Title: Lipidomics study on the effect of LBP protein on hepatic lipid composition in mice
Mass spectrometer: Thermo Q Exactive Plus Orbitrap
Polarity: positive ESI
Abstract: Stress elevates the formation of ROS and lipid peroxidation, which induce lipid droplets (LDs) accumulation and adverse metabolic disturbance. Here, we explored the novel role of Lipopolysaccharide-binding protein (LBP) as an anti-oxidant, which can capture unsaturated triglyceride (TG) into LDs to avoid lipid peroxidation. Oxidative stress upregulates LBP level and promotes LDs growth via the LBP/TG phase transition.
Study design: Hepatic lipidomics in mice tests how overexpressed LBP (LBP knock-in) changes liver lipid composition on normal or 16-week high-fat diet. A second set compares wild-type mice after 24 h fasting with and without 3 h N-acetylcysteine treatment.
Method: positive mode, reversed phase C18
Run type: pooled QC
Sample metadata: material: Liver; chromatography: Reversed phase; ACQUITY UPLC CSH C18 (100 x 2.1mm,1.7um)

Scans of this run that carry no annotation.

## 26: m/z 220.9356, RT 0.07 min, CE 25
strong (>30%): 90.978

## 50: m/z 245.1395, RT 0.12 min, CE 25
strong (>30%): 97.102 125.097 189.113 245.138
medium (5-30%): 81.071 83.086 95.087 107.086 110.919 113.964 121.102 129.083 133.102 135.081 147.118 171.103 175.098 175.148 179.956 227.129

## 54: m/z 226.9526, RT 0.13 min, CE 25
strong (>30%): 90.978
medium (5-30%): 84.961 125.097 158.965 167.071 189.113 191.107
weak (<5%): 95.086 97.102 100.113 107.086 113.964 121.102 123.081 163.112 169.086 181.123 184.970 186.059 209.118

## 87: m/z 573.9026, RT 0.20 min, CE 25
strong (>30%): 128.937 144.866 308.105 324.736 466.153

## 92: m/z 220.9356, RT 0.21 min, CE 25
strong (>30%): 90.978

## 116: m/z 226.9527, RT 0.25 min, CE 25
strong (>30%): 90.978
medium (5-30%): 125.097 158.965 167.071 186.059 189.113 191.107
weak (<5%): 81.070 84.960 95.086 97.102 107.086 109.102 113.965 121.102 123.081 149.097 163.112 209.118

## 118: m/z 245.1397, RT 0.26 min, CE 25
strong (>30%): 97.102 125.097 189.113 245.137
medium (5-30%): 81.071 83.086 107.087 110.919 111.045 111.081 113.964 121.102 123.956 131.975 133.102 141.053 143.108 161.133 185.081 227.128 227.183

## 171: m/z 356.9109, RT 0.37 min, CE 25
strong (>30%): 90.978 220.935 288.923
medium (5-30%): 83.086 135.117 144.882 311.295

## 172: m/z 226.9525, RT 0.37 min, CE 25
strong (>30%): 90.977
medium (5-30%): 125.097 158.965 186.059 189.113 191.107
weak (<5%): 84.961 97.102 107.086 113.965 121.102 135.118 145.102 163.113 167.071 169.086 181.123 184.970 209.118 209.154

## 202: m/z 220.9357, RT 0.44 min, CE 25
strong (>30%): 90.978

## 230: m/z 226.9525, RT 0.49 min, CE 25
strong (>30%): 90.978
medium (5-30%): 125.097 158.964 186.059 191.107
weak (<5%): 107.086 109.102 111.045 113.964 121.101 135.081 135.117 163.112 167.071 167.107 184.970 189.113 209.117 209.155

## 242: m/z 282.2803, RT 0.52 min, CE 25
strong (>30%): 282.280
medium (5-30%): 81.071 83.086 90.978 95.087 97.102 109.101 111.117 121.102 174.986 247.243 265.254
